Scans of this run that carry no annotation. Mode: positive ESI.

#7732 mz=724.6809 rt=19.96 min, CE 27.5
strong (>30%): 91.951 275.087
medium (5-30%): 191.169 345.657 642.629

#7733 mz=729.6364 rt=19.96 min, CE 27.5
strong (>30%): 729.640
medium (5-30%): 81.071 83.086 87.003 91.952 97.102 213.972 515.199
weak (<5%): 99.977

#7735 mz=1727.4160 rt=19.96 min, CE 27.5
strong (>30%): 736.706 823.687 899.711 900.718 925.722 926.733 951.748 1289.112
medium (5-30%): 127.324 133.510 179.849 198.499 420.991 761.505 1686.887

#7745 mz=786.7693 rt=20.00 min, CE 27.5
strong (>30%): 184.074 264.269
medium (5-30%): 91.950 586.594
weak (<5%): 57.070 81.070 83.086 95.086 97.102 236.239 364.358

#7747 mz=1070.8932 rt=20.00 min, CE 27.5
strong (>30%): 1070.897
medium (5-30%): 91.949 184.075
weak (<5%): 91.955 118.989 178.091 205.844 218.219 222.974 398.797 511.183 610.335 964.989

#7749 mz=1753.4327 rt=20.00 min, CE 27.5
strong (>30%): 625.517 647.501 849.701 875.717 925.741 926.736 951.750 952.753
medium (5-30%): 216.672 899.711 1105.584 1402.974

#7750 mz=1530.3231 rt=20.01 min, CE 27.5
strong (>30%): 849.698
medium (5-30%): 279.409 352.996 406.965 481.336 703.625 714.738 727.749 754.001 823.685 849.548

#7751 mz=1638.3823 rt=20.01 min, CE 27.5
strong (>30%): 811.691 849.694 850.704 875.710 876.722
medium (5-30%): 134.526 151.964 154.236 162.793 263.418 303.983 361.878 375.368 750.446 776.718 901.738 930.700 977.080 1367.632

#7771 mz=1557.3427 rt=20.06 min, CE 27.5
strong (>30%): 875.713 876.719
medium (5-30%): 115.476 133.198 147.933 168.795 171.810 176.003 206.577 240.077 279.152 409.308 471.731 841.094

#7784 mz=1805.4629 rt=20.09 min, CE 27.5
strong (>30%): 875.712 925.719 951.747 952.748
medium (5-30%): 152.020 179.155 187.329 218.009 247.787 265.452 285.661 357.130 526.889 647.182 647.507 669.493 926.728 1389.499

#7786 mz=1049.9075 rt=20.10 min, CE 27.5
strong (>30%): 184.074
medium (5-30%): 86.097 91.950 264.269 265.273
weak (<5%): 125.001 251.089 255.890 262.255 282.280 310.312 890.924

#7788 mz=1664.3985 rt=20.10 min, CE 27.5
strong (>30%): 811.690 875.716 876.723 902.721 1108.240 1261.551 1499.248
medium (5-30%): 128.793 145.870 152.787 217.439 368.459 433.954 497.273 516.569

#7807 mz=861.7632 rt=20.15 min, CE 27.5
strong (>30%): 91.949 91.955 109.102 142.175 231.152 359.080 592.133 615.145

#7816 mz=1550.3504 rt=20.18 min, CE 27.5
strong (>30%): 773.665 799.681
medium (5-30%): 495.442 517.424 521.457 523.473 543.440 545.456 571.471 599.502
weak (<5%): 549.491 577.519

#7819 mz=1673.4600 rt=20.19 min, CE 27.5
strong (>30%): 521.456 549.492 575.505
medium (5-30%): 119.085 121.101 123.117 133.101 135.117 147.117 149.133 163.149 171.118 175.148 203.180 239.237 265.251 269.227 287.238 311.259 313.274 337.275 339.291 458.327 487.557 495.441 547.478 573.486 577.521 599.508 601.524 623.509 625.522 800.686 801.685 826.697 827.704

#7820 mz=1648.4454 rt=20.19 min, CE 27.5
strong (>30%): 203.180 521.461 523.475 547.476 549.491 550.492 575.504
medium (5-30%): 119.085 121.101 123.116 131.085 135.116 185.132 237.222 239.096 265.254 269.227 287.237 299.061 311.259 313.275 337.111 339.289 495.444 522.464 524.481 576.512 577.524 578.525 597.494 598.500 599.501 625.517 677.764 931.833 1023.817

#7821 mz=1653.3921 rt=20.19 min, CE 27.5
strong (>30%): 548.482 549.490 575.508 576.508 849.698 850.701 875.710 876.714 901.724 902.736
medium (5-30%): 121.101 135.117 190.170 196.341 230.569 237.221 238.226 311.260 319.609 327.231 397.119 467.312 521.458 522.460 523.467 547.475 550.494 571.471 577.515 578.518 597.494 603.536 605.548 799.684 825.696 826.694

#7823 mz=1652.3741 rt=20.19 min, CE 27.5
strong (>30%): 521.457 522.462 547.472 548.476 549.486 575.506 576.509 577.513 849.703 875.712 901.727
medium (5-30%): 121.101 122.105 123.117 135.116 149.133 202.520 219.212 237.222 238.226 246.503 265.254 339.290 500.595 523.468 550.494 551.497 554.710 578.513 593.456 603.540 604.542 605.541 621.489 799.684 872.722

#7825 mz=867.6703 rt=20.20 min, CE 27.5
strong (>30%): 799.681
medium (5-30%): 90.977 91.949 91.955 95.086 495.439 517.423 543.436 577.517 599.504
weak (<5%): 239.239 521.452 643.593

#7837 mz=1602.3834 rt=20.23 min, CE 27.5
strong (>30%): 799.681 800.684 825.697 826.700
medium (5-30%): 495.443 517.424 521.458 522.460 543.440 544.446 547.475 549.490 569.457 571.472 577.521 597.487 599.503 773.665 851.712 852.716
weak (<5%): 523.475 548.479 550.491 570.462 572.474 575.505 598.493 600.508 603.534 625.521 774.665

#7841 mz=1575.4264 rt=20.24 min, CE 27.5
strong (>30%): 495.441 496.446 497.449 521.460 522.462 523.465 524.476 525.479 549.486 550.489 551.498 552.507 578.524 579.529 799.681 825.700
medium (5-30%): 109.101 121.101 123.117 183.175 184.178 201.691 237.945 239.239 265.254 302.460 377.485 395.752 404.494 467.412 577.523 580.535 779.769 817.468 1192.177 1272.435

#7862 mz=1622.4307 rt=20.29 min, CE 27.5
strong (>30%): 130.996 140.399 152.316 204.132 239.906 497.767 523.476 525.598 547.477 575.507 603.533 650.238

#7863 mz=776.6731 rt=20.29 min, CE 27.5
strong (>30%): 91.951 776.674
medium (5-30%): 95.086 104.989 270.759 300.712 327.095 377.062 685.010

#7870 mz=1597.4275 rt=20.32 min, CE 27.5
strong (>30%): 495.443 521.458 523.474 547.474 549.489 575.505 577.521
medium (5-30%): 121.102 123.117 135.117 149.133 183.175 211.206 237.223 239.237 263.238 265.253 467.412 519.441 551.506 573.488 601.520 603.537
weak (<5%): 111.117 137.133 151.148 163.148 165.164 219.212 247.243 285.243 311.259 313.274 339.292

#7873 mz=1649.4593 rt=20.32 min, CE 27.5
strong (>30%): 521.458 547.474 549.489 550.493 573.489 575.505 576.508 601.520
medium (5-30%): 121.102 123.117 135.117 137.133 149.133 211.206 219.211 237.222 239.237 245.226 263.238 265.253 311.258 313.275 339.289 495.441 522.461 523.474 524.477 548.477 574.493 577.521 578.525 602.524 603.537
weak (<5%): 163.149 519.443 604.540

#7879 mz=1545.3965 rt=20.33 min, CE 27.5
strong (>30%): 495.443 521.458 523.474 551.505 577.521
medium (5-30%): 109.101 183.175 211.206 239.238 467.411 549.490
weak (<5%): 111.117 123.117 165.164 265.253 439.379 495.518 551.587

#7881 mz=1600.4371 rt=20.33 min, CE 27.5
strong (>30%): 495.444 496.448 521.457 522.461 523.470 524.474 525.482 547.473 548.477 549.487 550.492 551.497 575.505 576.508 577.514 578.523
medium (5-30%): 121.101 123.117 135.117 137.133 183.175 211.207 237.222 239.237 467.413 497.450 552.509 573.491 574.492 579.530 580.547 601.523 602.532 603.533 604.539 1306.095

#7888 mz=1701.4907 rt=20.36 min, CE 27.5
strong (>30%): 549.489 573.490 575.505 576.508 601.522
medium (5-30%): 121.102 123.117 135.117 137.132 163.148 237.222 247.243 263.239 265.253 311.259 337.275 339.290 547.475 548.476 550.492 574.492 599.505 600.513 602.522 627.544
weak (<5%): 149.133 161.133 175.149 177.164 219.211 239.237 245.228 313.276 521.459 603.541 927.156

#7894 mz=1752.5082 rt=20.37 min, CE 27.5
strong (>30%): 135.117 339.291 549.490 575.503 576.509 601.522 625.525
medium (5-30%): 121.101 123.117 125.325 133.101 134.400 137.133 145.101 145.467 148.178 160.207 168.937 203.179 205.195 207.016 261.905 265.254 267.704 275.455 279.918 313.269 340.291 498.091 547.474 577.524 599.506 603.539 651.546

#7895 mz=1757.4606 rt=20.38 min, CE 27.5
strong (>30%): 901.726 927.743 928.748 953.760 954.764
medium (5-30%): 571.476 575.507 597.490 598.483 625.526 645.487 647.507 650.525 671.502 673.526 743.899 825.701 826.703 851.710 852.718 877.725 902.736 939.751 1108.283 1138.433
weak (<5%): 150.490 255.855 265.252 275.902

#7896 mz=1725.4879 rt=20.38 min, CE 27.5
strong (>30%): 275.098 339.292 547.477 549.492 575.512 601.520 625.526
medium (5-30%): 119.800 120.407 121.101 125.837 129.450 131.086 132.660 135.117 137.441 145.543 203.181 209.938 213.295 218.352 237.314 266.046 520.381 687.609

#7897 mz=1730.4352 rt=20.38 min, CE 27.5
strong (>30%): 901.729 927.744 953.757
medium (5-30%): 123.117 135.117 188.551 237.221 242.246 265.253 292.205 311.263 351.485 441.944 444.688 533.898 549.492 573.494 574.490 575.503 576.512 577.519 597.495 601.523 602.528 603.532 647.508 671.506 825.704 875.718 994.063 1382.298 1534.386
weak (<5%): 121.101 172.857

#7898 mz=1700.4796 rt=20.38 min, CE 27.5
strong (>30%): 135.117 339.290 549.493 575.508
medium (5-30%): 121.102 123.117 152.128 175.873 182.009 836.029 1217.371

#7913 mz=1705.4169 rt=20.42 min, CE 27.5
strong (>30%): 575.506 576.506 901.735 927.738 928.751 953.760
medium (5-30%): 123.649 131.421 185.393 194.894 230.600 248.242 248.307 454.322 549.486 577.526 599.504 649.527 875.710 954.764 1559.717 1599.736

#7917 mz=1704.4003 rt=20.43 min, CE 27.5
strong (>30%): 339.289 549.490 550.498 573.488 575.506 576.509 577.517 599.505 601.526 901.736 927.745 953.760
medium (5-30%): 121.101 123.117 135.117 137.133 217.682 236.824 244.168 248.034 263.236 490.228 547.470 551.500 574.494 579.522 813.479 918.910 1187.932 1351.120 1610.822

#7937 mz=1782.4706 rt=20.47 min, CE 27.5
strong (>30%): 877.725 927.742 953.758
medium (5-30%): 281.011 339.290 351.079 430.657 576.515 577.522 599.403 599.506 601.520 645.490 647.505 649.522 671.512 851.710 901.722 922.514 1247.349 1552.562 1587.665
weak (<5%): 135.116 139.203 149.133 152.641 184.405

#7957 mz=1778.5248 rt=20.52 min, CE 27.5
strong (>30%): 575.508 577.521 649.531 758.306 1075.450 1309.486 1679.771
medium (5-30%): 135.116 145.179 147.649 205.327 256.093 287.755 346.084

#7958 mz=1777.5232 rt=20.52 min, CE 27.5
strong (>30%): 236.477 246.543 301.584 304.690 378.671 577.524 709.123 772.969 969.550 1046.572
medium (5-30%): 146.446 147.078 154.975 162.726 168.712 214.372 234.042

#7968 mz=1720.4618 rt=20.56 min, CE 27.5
strong (>30%): 877.726 878.733 903.749 904.747 929.763
medium (5-30%): 261.857 269.675 524.927 559.390 575.503 595.470 599.503 621.498 623.498 625.526 648.506 839.711 840.711 865.719 866.731 930.768
weak (<5%): 138.745 182.488 217.840

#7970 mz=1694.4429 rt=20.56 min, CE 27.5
strong (>30%): 865.726 877.731 878.734 903.747 904.747 929.765 930.764
medium (5-30%): 178.752 178.769 195.718 272.240 283.376 364.867 415.718 595.479 597.487 599.508 621.491 813.704 839.713 840.716 851.715 852.719

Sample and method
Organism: Mus musculus
Acquired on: Thermo Q Exactive Orbitrap
Study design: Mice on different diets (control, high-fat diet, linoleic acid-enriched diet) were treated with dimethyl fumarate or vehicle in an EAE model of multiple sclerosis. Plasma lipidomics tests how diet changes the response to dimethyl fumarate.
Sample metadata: treatment: vehicle; medium: linoleic acid-enriched diet; material: blood plasma; sample source: Plasma; chromatography: Reversed phase; Thermo Acclaim C30 (150 x 2.1mm,3um)
Project: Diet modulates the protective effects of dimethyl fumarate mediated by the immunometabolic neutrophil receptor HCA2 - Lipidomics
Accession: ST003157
